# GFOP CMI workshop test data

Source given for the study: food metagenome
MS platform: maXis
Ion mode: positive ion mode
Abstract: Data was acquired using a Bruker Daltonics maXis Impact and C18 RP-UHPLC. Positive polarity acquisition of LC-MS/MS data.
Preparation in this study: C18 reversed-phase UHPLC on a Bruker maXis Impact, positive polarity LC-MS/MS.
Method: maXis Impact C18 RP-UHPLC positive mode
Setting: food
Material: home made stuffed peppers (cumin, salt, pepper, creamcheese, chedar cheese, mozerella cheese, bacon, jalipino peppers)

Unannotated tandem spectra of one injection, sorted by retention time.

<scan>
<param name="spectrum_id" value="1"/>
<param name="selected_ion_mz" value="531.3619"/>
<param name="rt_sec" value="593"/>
<mz>365.0986 366.1053 531.3616</mz>
<I>20 7 100</I>
</scan>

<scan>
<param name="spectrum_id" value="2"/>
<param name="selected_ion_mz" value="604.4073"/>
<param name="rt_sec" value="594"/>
<mz>133.0828 141.1605 365.0971 389.2058 601.4468 602.4476 604.4088</mz>
<I>3 3 3 2 2 2 100</I>
</scan>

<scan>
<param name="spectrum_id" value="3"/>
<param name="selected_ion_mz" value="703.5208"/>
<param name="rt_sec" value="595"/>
<mz>184.0704 313.2683 575.4941 576.4933 602.5040 699.9669 700.4689 700.9715 701.4706 703.5229</mz>
<I>2 2 14 5 2 30 20 6 2 100</I>
</scan>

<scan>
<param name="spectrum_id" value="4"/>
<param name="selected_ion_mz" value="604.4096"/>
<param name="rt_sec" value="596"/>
<mz>117.0883 177.1120 601.0540 601.3906 601.4628 601.5129 604.4070</mz>
<I>3 3 4 4 5 3 100</I>
</scan>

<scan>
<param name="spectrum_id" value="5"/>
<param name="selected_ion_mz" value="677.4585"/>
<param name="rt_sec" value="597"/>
<mz>141.1597 184.0683 303.1806 337.0957 365.1296 477.2570 535.3009 577.5038 674.4332 677.4535</mz>
<I>3 2 2 4 7 2 3 2 2 100</I>
</scan>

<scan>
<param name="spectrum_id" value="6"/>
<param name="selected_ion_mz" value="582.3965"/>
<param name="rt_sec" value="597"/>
<mz>133.0842 177.1078 250.1873 300.2883 505.3282 558.0115 563.3756 582.3964</mz>
<I>3 2 1 1 2 2 2 100</I>
</scan>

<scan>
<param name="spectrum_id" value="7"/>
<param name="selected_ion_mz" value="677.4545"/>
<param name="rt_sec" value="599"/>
<mz>133.0817 141.1607 184.0728 243.1765 337.0955 365.1323 366.1348 576.5040 577.5081 677.4543</mz>
<I>3 2 3 2 4 6 2 2 3 100</I>
</scan>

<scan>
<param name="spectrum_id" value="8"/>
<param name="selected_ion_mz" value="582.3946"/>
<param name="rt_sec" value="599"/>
<mz>133.0845 141.1620 558.0060 582.3952</mz>
<I>3 2 2 100</I>
</scan>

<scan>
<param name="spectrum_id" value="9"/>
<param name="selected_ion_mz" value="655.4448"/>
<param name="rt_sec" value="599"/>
<mz>133.0865 141.1610 177.1033 287.1999 337.1029 338.1022 433.2356 491.2755 621.4123 655.4416</mz>
<I>2 3 2 2 2 4 2 2 2 100</I>
</scan>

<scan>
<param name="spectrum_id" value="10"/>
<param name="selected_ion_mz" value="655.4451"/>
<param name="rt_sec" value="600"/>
<mz>141.1568 235.1501 303.1726 337.1029 389.2112 434.2374 505.3260 563.3684 621.4049 655.4418</mz>
<I>1 1 3 2 2 1 1 2 2 100</I>
</scan>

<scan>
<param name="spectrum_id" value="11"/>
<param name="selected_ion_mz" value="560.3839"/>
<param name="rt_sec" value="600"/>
<mz>89.0595 141.1645 177.1144 191.1256 365.1021 560.3821</mz>
<I>2 2 3 2 3 100</I>
</scan>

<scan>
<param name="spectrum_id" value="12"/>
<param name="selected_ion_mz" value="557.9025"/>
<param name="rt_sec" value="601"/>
<mz>89.0597 505.3301</mz>
<I>93 100</I>
</scan>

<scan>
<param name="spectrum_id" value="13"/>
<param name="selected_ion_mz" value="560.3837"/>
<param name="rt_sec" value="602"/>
<mz>85.0986 89.0573 133.0863 417.2422 506.3374 560.3824</mz>
<I>2 2 2 2 2 100</I>
</scan>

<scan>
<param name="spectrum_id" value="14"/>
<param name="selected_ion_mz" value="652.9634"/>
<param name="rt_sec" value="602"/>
<mz>85.1009 133.0851 141.1619 157.1203 177.1023 337.1013 338.1105 491.2849 649.7496 650.0893</mz>
<I>11 19 11 18 11 100 11 12 32 17</I>
</scan>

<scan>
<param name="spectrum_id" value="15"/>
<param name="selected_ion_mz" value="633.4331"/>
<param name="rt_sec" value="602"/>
<mz>85.1018 133.0838 177.1118 345.1900 365.0942 447.2550 621.4055 630.0873 630.3999 633.4291</mz>
<I>2 2 2 2 2 2 2 2 2 100</I>
</scan>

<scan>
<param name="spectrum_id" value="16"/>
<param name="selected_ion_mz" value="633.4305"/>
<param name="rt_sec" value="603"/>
<mz>117.0893 133.0835 141.1627 221.1618 243.1773 265.1892 447.2552 563.3545 621.4119 633.4291</mz>
<I>2 3 3 2 2 2 3 1 2 100</I>
</scan>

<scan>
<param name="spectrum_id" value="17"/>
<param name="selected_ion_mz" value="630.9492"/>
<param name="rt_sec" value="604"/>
<mz>85.1022 89.0606 133.0855 141.1612 265.1848 317.1881 365.1008 389.2142 505.2926 621.4134</mz>
<I>51 44 100 77 37 35 53 64 47 80</I>
</scan>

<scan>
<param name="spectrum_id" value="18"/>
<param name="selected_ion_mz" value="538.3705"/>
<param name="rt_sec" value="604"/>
<mz>282.2752 299.3039 505.3271 536.6042 538.3702</mz>
<I>8 3 2 16 100</I>
</scan>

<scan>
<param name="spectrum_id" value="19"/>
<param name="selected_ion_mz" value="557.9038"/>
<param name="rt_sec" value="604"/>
<mz>85.1016</mz>
<I>100</I>
</scan>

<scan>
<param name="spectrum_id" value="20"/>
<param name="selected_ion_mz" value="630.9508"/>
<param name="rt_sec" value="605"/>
<mz>89.0600 99.1161 117.0865 133.0851 141.1621 177.1098 365.1034 447.2533 563.3624 621.4130</mz>
<I>100 47 76 98 100 53 52 56 45 75</I>
</scan>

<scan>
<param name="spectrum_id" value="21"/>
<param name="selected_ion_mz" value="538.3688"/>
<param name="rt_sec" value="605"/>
<mz>133.0845 282.2766 536.6027 538.3688</mz>
<I>3 2 10 100</I>
</scan>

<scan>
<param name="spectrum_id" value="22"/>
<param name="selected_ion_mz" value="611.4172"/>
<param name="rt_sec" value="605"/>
<mz>89.0585 133.0852 141.1618 151.0838 177.1088 243.1720 563.3641 611.4165</mz>
<I>3 5 2 2 2 3 3 100</I>
</scan>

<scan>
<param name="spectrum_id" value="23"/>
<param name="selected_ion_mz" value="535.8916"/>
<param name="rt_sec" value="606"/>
<mz>133.0855 282.2751 365.1027 473.3397</mz>
<I>27 63 100 24</I>
</scan>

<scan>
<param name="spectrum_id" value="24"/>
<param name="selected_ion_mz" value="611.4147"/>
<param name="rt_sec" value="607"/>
<mz>89.0595 133.0835 141.1621 177.1096 271.0554 363.1956 403.2240 505.3342 563.3960 611.4158</mz>
<I>2 1 2 1 1 1 1 1 1 100</I>
</scan>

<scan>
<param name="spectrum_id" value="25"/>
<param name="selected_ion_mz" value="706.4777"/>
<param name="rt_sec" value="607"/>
<mz>141.1643 177.1087 221.1615 365.1011 477.2576 535.2937 679.4537 703.5739 704.6041 706.4751</mz>
<I>3 2 3 2 2 2 2 2 3 100</I>
</scan>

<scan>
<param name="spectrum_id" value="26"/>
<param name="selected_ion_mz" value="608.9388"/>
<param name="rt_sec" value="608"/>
<mz>133.0838 141.1626 151.0854 177.1097 461.2533 563.3626 605.3983 605.7205 606.0618 606.3913</mz>
<I>92 85 52 71 53 61 73 100 91 73</I>
</scan>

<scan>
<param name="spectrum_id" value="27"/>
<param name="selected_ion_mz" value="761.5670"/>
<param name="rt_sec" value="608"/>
<mz>184.0717 185.0749 457.2261 575.4987 758.0037 758.5057 761.5657</mz>
<I>100 5 4 7 4 3 100</I>
</scan>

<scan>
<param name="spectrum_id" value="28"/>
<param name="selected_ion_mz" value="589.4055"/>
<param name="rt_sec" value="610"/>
<mz>89.0583 133.0848 250.1824 365.0966 558.0125 563.3688 586.0464 586.3796 586.7180 589.4028</mz>
<I>3 4 2 2 3 3 7 4 2 100</I>
</scan>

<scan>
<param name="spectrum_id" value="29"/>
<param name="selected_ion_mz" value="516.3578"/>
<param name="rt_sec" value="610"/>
<mz>514.5251 516.3571</mz>
<I>7 100</I>
</scan>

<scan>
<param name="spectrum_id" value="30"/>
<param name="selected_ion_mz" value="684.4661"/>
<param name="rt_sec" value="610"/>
<mz>133.0849 141.1622 177.1096 280.2593 287.1983 433.2330 491.2793 664.6191 665.6173 684.4606</mz>
<I>3 4 2 3 3 2 3 5 2 100</I>
</scan>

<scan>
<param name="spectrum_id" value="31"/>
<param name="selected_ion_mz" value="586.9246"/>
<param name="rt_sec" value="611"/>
<mz>89.0597 133.0832 134.0891 141.1617 177.1115 180.1023 250.1786 303.1751 359.2031 558.0082</mz>
<I>38 100 35 48 40 35 40 58 39 74</I>
</scan>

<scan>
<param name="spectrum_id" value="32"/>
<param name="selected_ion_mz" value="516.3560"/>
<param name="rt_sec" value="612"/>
<mz>514.5333 516.3574</mz>
<I>8 100</I>
</scan>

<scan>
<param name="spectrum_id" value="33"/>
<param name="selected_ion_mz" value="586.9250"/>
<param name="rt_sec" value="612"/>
<mz>89.0599 117.0893 133.0846 141.1637 177.1101 359.1967 365.0978 558.0177 563.3710</mz>
<I>66 65 72 100 59 46 62 59 41</I>
</scan>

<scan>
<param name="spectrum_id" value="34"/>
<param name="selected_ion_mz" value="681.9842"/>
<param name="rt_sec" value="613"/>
<mz>117.0891 133.0853 141.1621 177.1117 262.2569 280.2599 337.0976 365.1327 664.6169 679.4603</mz>
<I>39 60 89 55 36 48 49 100 66 50</I>
</scan>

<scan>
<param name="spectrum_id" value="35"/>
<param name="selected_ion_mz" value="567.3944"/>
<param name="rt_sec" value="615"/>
<mz>85.1021 133.0865 141.1629 177.1113 235.1551 282.2769 310.3048 563.3655 567.3907</mz>
<I>2 4 1 2 1 3 4 2 100</I>
</scan>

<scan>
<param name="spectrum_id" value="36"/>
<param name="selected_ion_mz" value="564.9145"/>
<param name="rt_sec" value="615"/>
<mz>85.1016 89.0594 133.0866 282.2742 310.3072 311.3076 561.7031 562.0313 562.3873 563.3708</mz>
<I>40 56 49 80 43 37 100 42 32 99</I>
</scan>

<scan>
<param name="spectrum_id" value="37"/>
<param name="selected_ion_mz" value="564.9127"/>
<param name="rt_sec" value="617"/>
<mz>133.0862 141.1605 177.1129 282.2755 310.3058 365.0973 561.7033 562.0435 562.3732 563.3726</mz>
<I>47 45 46 80 45 51 82 43 47 100</I>
</scan>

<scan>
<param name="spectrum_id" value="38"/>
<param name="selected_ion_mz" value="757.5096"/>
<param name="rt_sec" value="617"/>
<mz>141.1618 184.0714 185.0754 221.1618 228.1688 250.1815 272.1936 521.2898 575.5013 757.5080</mz>
<I>3 66 2 2 2 2 3 2 3 100</I>
</scan>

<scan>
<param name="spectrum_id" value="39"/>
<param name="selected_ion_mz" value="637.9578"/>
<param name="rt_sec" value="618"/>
<mz>89.0593 133.0853 141.1620 177.1113 243.1731 272.1933 347.1980 621.4067 635.0790 635.4177</mz>
<I>47 100 64 90 54 54 50 59 62 69</I>
</scan>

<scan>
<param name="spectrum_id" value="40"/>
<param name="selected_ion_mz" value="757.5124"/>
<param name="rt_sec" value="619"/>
<mz>85.1018 133.0821 184.0709 250.1810 272.1951 294.2056 316.2204 575.4940 755.4499 757.5076</mz>
<I>2 2 53 3 3 2 2 3 2 100</I>
</scan>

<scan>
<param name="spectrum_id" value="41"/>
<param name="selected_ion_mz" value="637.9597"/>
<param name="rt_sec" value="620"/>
<mz>89.0596 117.0927 133.0853 141.1632 177.1095 243.1769 403.2228 461.2633 621.4056 622.4064</mz>
<I>100 65 92 71 69 37 57 45 46 57</I>
</scan>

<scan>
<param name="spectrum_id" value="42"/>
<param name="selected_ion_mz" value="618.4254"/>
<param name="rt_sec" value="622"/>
<mz>393.9656 413.9708 415.9683 455.9813 475.9853 477.9835 539.9991 541.0000 558.0093 618.4235</mz>
<I>14 10 10 13 16 27 69 7 27 100</I>
</scan>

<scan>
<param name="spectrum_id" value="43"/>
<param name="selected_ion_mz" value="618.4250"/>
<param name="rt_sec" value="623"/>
<mz>331.9493 393.9651 413.9706 415.9663 455.9833 475.9867 477.9829 539.9987 558.0101 618.4236</mz>
<I>7 13 10 9 11 17 25 72 22 100</I>
</scan>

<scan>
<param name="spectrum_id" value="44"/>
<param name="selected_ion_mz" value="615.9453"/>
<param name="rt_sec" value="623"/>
<mz>85.1013 117.0902 133.0835 141.1613 177.1114 199.2037 359.1957 477.9851 539.9982 558.0042</mz>
<I>40 48 90 70 51 37 55 48 100 53</I>
</scan>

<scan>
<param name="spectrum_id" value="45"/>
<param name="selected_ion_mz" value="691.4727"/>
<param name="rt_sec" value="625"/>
<mz>133.0850 177.1098 243.1715 389.2128 447.2448 679.4497 688.1113 688.4494 688.7747 691.4683</mz>
<I>5 3 3 2 2 2 3 5 3 100</I>
</scan>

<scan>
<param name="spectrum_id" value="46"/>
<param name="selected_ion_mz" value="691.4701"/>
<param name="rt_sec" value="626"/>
<mz>133.0834 141.1609 265.1848 389.2090 447.2509 688.1161 688.4457 688.7801 689.1140 691.4693</mz>
<I>2 3 2 2 3 3 5 3 2 100</I>
</scan>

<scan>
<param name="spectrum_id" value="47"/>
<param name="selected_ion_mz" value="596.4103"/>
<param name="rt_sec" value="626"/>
<mz>89.0579 117.0893 133.0836 141.1629 177.1132 199.1507 228.1663 337.1049 563.3812 596.4092</mz>
<I>1 2 3 1 2 1 3 1 1 100</I>
</scan>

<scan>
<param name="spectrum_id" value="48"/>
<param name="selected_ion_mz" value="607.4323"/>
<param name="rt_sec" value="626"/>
<mz>89.0598 117.0912 133.0858 141.1613 177.1110 317.1886 359.1952 417.2418 605.4086 605.7274</mz>
<I>43 94 100 85 48 52 45 63 57 59</I>
</scan>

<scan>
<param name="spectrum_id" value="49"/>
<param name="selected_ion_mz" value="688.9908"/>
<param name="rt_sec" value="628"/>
<mz>133.0848 141.1623 177.1103 221.1372 250.1777 294.2072 294.7066 389.2125 447.2497 679.4471</mz>
<I>93 88 100 49 64 49 52 51 77 99</I>
</scan>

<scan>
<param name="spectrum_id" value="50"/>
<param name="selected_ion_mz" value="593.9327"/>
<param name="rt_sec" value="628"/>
<mz>85.1021 89.0580 133.0847 141.1620 177.1069 228.1662 315.1755 365.1044 590.7108 591.0481</mz>
<I>43 35 100 54 46 33 30 45 31 33</I>
</scan>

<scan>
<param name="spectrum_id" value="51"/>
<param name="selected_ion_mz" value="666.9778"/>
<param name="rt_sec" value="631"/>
<mz>85.1011 133.0857 141.1607 177.1103 243.1766 250.1799 272.1932 461.2650 621.4114 652.6198</mz>
<I>61 100 100 66 55 56 69 53 60 60</I>
</scan>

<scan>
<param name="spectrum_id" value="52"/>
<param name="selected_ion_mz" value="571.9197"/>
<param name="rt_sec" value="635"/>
<mz>85.1017 117.0873 141.1600 191.1238 329.1903 331.2026 445.2719 505.3286 563.3886 570.0416</mz>
<I>82 65 100 61 64 82 61 71 56 85</I>
</scan>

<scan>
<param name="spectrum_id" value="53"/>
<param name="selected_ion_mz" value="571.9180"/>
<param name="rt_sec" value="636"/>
<mz>85.1023 102.0662 117.0899 133.0850 141.1603 235.1737 329.1963 503.3216 563.3598 569.3613</mz>
<I>99 49 100 95 72 60 47 46 75 60</I>
</scan>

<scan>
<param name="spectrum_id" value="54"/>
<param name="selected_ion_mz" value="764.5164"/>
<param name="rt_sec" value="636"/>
<mz>117.0896 133.0865 141.1625 184.0707 185.0722 457.2266 627.5284 628.5290 761.5670 764.5151</mz>
<I>2 2 3 12 2 2 3 2 2 100</I>
</scan>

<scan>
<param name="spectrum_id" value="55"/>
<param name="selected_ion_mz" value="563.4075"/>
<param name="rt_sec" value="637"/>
<mz>117.0912 133.0861 141.1630 199.2019 282.2753 310.3127 387.2299 445.2657 561.3210 561.3909</mz>
<I>57 71 100 42 71 60 84 81 70 77</I>
</scan>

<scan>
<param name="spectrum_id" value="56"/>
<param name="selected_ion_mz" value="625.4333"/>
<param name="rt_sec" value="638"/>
<mz>393.9663 475.9882 477.9818 539.9991 541.0016 558.0082 622.0198 623.0230 625.4308</mz>
<I>2 2 4 11 2 4 100 25 13</I>
</scan>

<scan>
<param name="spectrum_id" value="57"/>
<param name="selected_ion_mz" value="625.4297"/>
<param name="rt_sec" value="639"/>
<mz>393.9628 415.9654 455.9810 475.9877 477.9826 539.9984 558.0084 622.0196 623.0223 625.4297</mz>
<I>3 2 2 3 5 12 5 100 25 17</I>
</scan>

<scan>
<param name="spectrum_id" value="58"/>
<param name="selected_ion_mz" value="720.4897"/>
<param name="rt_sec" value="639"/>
<mz>141.1614 148.9948 447.2489 505.2929 575.4934 576.4990 597.4793 599.4973 621.4732 720.4886</mz>
<I>3 3 2 2 3 2 2 2 2 100</I>
</scan>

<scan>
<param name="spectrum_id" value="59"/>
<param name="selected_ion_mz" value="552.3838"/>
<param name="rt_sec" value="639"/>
<mz>85.1009 133.0866 147.1008 550.6214 552.3836</mz>
<I>2 2 1 14 100</I>
</scan>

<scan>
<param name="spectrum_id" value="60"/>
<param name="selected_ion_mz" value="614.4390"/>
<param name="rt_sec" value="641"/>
<mz>89.0583 117.0910 133.0815 141.1592 147.0946 177.1088 199.2009 228.1685 373.2149 431.2565</mz>
<I>40 93 47 100 32 37 26 31 47 59</I>
</scan>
